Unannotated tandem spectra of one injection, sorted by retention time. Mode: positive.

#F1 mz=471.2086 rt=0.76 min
132.064 0.189; 195.077 0.627; 196.083 0.056; 213.086 0.059
223.072 1.000; 224.078 0.147; 226.116 0.052; 294.147 0.153
322.137 0.137

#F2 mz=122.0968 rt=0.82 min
77.039 0.485; 78.044 0.043; 79.055 0.386; 95.049 0.107
103.055 0.690; 104.059 0.091; 105.046 0.216; 105.070 1.000
106.074 0.097

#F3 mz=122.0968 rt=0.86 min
77.040 0.656; 79.054 0.438; 95.050 0.239; 103.054 0.727
104.059 0.069; 105.045 0.323; 105.070 1.000; 106.074 0.104

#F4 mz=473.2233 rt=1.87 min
116.070 0.176; 195.077 0.585; 196.081 0.047; 213.087 0.054
223.071 1.000; 224.077 0.127; 232.146 0.043; 294.147 0.088
322.142 0.071; 323.142 0.052

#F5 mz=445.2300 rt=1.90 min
70.069 0.073; 127.051 0.084; 145.062 0.066; 167.084 0.054
173.059 0.159; 185.091 0.126; 213.086 0.115; 215.138 1.000
216.142 0.242; 229.154 0.076; 239.067 0.049; 295.127 0.097
330.164 0.101

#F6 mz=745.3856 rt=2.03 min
122.059 0.050; 175.119 0.075; 258.114 0.077; 287.132 0.047
329.140 0.058; 603.048 0.033; 622.037 0.065; 623.027 0.037
644.009 0.395; 645.023 0.051; 745.383 1.000

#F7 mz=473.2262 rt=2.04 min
116.071 0.103; 187.146 0.052; 195.077 0.258; 208.071 0.050
223.071 1.000; 224.078 0.064; 294.146 0.164; 322.136 0.071

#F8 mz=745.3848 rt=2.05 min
122.058 0.082; 175.119 0.040; 243.138 0.027; 258.110 0.060
329.144 0.038; 488.285 0.028; 622.022 0.090; 644.009 0.278
645.012 0.057; 703.385 0.028; 745.382 1.000

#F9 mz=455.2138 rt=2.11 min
116.071 0.165; 195.077 0.835; 196.081 0.088; 223.072 1.000
224.074 0.166; 232.142 0.041; 294.142 0.076; 322.141 0.080

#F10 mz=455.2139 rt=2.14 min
116.071 0.126; 195.077 0.636; 196.079 0.109; 223.072 1.000
224.074 0.097; 294.146 0.122; 322.142 0.044

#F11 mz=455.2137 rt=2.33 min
116.072 0.096; 133.077 0.049; 161.071 0.057; 166.051 0.081
175.118 0.041; 195.078 0.850; 223.016 0.041; 223.071 1.000
224.077 0.132; 294.145 0.102; 322.138 0.066

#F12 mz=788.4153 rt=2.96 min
86.097 0.203; 218.114 0.223; 230.114 0.633; 258.107 0.529
286.139 0.826; 301.191 0.187; 302.136 0.194; 319.161 0.431
329.183 0.328; 343.198 0.170; 357.177 1.000; 358.183 0.281
371.194 0.475; 383.192 0.260; 399.223 0.204; 414.231 0.184
440.216 0.189; 442.267 0.467; 470.260 0.781; 471.261 0.236
553.293 0.370; 554.301 0.233; 571.309 0.472; 681.358 0.215
699.369 0.292; 700.369 0.212; 770.402 0.237; 788.416 0.979

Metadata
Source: Acinonyx jubatus
Acquired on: maXis
Health: healthy
Material: feces
Study: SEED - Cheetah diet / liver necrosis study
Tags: cheetah, liver, diet, food, fecal
